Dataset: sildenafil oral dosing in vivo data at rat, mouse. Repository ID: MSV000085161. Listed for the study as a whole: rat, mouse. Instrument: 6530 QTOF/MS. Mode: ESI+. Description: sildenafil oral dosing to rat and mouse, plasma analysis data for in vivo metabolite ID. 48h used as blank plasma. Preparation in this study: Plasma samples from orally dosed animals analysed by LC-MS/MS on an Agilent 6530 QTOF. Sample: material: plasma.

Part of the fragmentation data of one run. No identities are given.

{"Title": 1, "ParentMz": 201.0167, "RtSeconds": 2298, "ions": [[100.9287,56],[100.9617,66],[110.9796,32],[113.9600,100],[114.9535,56],[116.9196,40],[122.9421,91],[122.9720,29],[123.0774,69],[124.9366,34],[134.0596,30],[154.0663,29],[156.0771,37],[180.1690,43]]}

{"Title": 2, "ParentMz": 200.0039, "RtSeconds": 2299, "ions": [[100.9393,83],[101.9272,71],[102.0334,20],[103.0480,41],[104.0076,26],[105.0713,40],[108.0473,100],[109.0459,30],[114.9986,34],[120.9530,24],[121.9523,40],[122.9388,61],[143.0533,35],[146.9459,29]]}

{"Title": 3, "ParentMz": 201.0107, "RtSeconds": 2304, "ions": [[104.0882,40],[104.9567,56],[105.0693,50],[108.0497,59],[114.9784,62],[115.0556,53],[116.9706,51],[120.0788,50],[120.9781,46],[121.1078,62],[124.9529,50],[130.0659,42],[133.0824,100],[138.9134,95]]}

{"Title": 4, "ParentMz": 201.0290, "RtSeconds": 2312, "ions": [[100.9323,100],[101.0310,17],[102.0262,42],[108.0383,22],[111.8858,20],[118.0593,31],[120.9467,19],[123.0772,19],[127.0563,21],[128.0429,15],[130.0584,28],[136.8654,15],[146.8907,17],[158.0338,18]]}

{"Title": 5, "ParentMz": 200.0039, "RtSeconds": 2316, "ions": [[100.9257,34],[102.0386,48],[103.0506,62],[105.0733,57],[108.0468,55],[109.0800,46],[113.9608,100],[113.9875,44],[114.9883,35],[117.0668,33],[118.9252,38],[138.9179,56],[151.0496,37],[193.1168,85]]}

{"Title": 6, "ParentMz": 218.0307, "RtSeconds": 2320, "ions": [[100.9284,100],[100.9606,27],[101.9540,29],[104.9926,38],[111.0753,28],[114.9434,27],[114.9654,19],[116.9271,22],[129.0402,19],[132.9392,20],[143.0951,32],[144.0468,23],[158.0945,40],[160.0928,46]]}

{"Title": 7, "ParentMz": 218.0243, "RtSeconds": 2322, "ions": [[100.9302,100],[102.9943,48],[105.0708,38],[114.9400,44],[117.0985,42],[118.9151,48],[118.9393,26],[128.8590,43],[132.8994,38],[165.0554,26],[166.0581,42],[176.0525,51],[192.0512,60],[204.0708,26]]}

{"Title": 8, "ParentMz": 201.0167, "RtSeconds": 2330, "ions": [[100.9476,65],[103.0343,92],[107.0720,64],[112.9843,47],[114.9463,61],[115.8391,26],[116.9767,100],[120.9552,26],[121.9684,31],[122.9415,93],[126.9238,56],[158.0557,39],[160.1380,34],[199.1035,67]]}

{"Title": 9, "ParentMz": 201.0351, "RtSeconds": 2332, "ions": [[100.9309,46],[108.0428,21],[114.9801,32],[117.0559,34],[120.9548,100],[120.9955,25],[121.0943,31],[122.9413,44],[128.0670,22],[140.0385,67],[145.0477,32],[155.8724,24],[167.0795,23],[168.8624,26]]}

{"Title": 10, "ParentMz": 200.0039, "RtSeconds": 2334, "ions": [[100.9287,93],[101.0396,100],[102.0292,49],[102.9377,35],[106.0621,62],[108.0415,53],[110.0681,64],[110.0847,40],[110.9825,35],[117.0611,37],[127.0539,67],[132.0534,45],[184.0628,49],[196.1945,35]]}

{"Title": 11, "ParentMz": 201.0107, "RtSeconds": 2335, "ions": [[100.9298,100],[100.9604,27],[106.9169,27],[116.0479,37],[118.9133,80],[118.9509,24],[120.0746,55],[120.9484,23],[121.0445,25],[122.0852,43],[123.0786,43],[154.0668,58],[160.0964,41],[193.2152,24]]}

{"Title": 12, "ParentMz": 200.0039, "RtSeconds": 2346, "ions": [[100.9301,100],[100.9687,40],[106.0652,51],[112.9593,97],[114.9561,51],[114.9854,35],[120.0760,35],[120.9547,59],[154.0567,54],[158.0892,65],[171.0824,36],[173.0931,74],[175.9259,39],[194.0800,46]]}

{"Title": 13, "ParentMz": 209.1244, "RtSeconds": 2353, "ions": [[102.9969,32],[104.9344,23],[105.0254,100],[105.9467,48],[106.0238,39],[106.0546,29],[108.0863,41],[114.9974,26],[115.0506,25],[116.9903,49],[121.0882,76],[134.0616,28],[134.8935,48],[136.1525,25]]}

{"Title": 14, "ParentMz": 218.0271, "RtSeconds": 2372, "ions": [[100.9305,80],[102.9300,31],[105.0295,28],[114.9604,24],[116.9777,100],[117.0425,60],[118.0472,25],[118.9182,41],[119.0816,41],[119.1233,30],[134.0913,50],[146.1014,41],[172.1086,32],[184.1325,26]]}

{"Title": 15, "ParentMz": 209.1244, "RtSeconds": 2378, "ions": [[102.9355,93],[102.9961,100],[117.0065,42],[120.0824,49],[126.0279,78],[128.0514,49],[129.9275,69],[131.0743,65],[134.0331,41],[142.1576,32],[145.0921,38],[150.0926,63],[167.0683,61],[182.0176,55]]}

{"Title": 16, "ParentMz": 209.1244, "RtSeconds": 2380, "ions": [[100.9695,34],[102.0236,38],[102.9939,100],[108.0424,48],[114.9984,41],[116.9827,35],[120.0728,31],[123.0582,32],[129.9297,63],[134.8958,36],[135.0374,28],[139.0881,29],[140.9281,30],[158.0958,47]]}

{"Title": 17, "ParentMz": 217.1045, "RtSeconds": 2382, "ions": [[100.9354,55],[103.0540,50],[104.0564,49],[106.0633,58],[112.9110,36],[113.9770,34],[115.0505,30],[121.1085,49],[128.8934,31],[136.8486,63],[146.8880,100],[171.1075,35],[176.0435,41],[201.0331,37]]}

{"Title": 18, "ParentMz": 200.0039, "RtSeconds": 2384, "ions": [[100.9317,58],[100.9546,58],[100.9843,67],[101.9253,52],[108.0616,59],[113.9599,61],[114.9526,61],[116.9742,87],[118.0594,100],[122.9575,54],[130.9890,53],[139.0060,69],[145.0668,86],[156.8981,52]]}

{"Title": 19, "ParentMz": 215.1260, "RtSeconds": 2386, "ions": [[100.9338,61],[102.9902,32],[107.0423,30],[112.9668,42],[116.9784,100],[117.0564,39],[118.0597,54],[120.9588,76],[122.9372,82],[122.9589,31],[123.0722,55],[132.0386,39],[133.9265,60],[186.8703,36]]}

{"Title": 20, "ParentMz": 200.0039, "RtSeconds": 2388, "ions": [[100.9343,24],[105.0309,22],[105.0662,48],[110.0626,24],[112.0812,13],[112.9648,13],[114.9591,100],[114.9915,25],[116.9784,38],[122.0208,22],[124.8877,17],[129.0423,25],[129.0650,14],[140.9140,49]]}
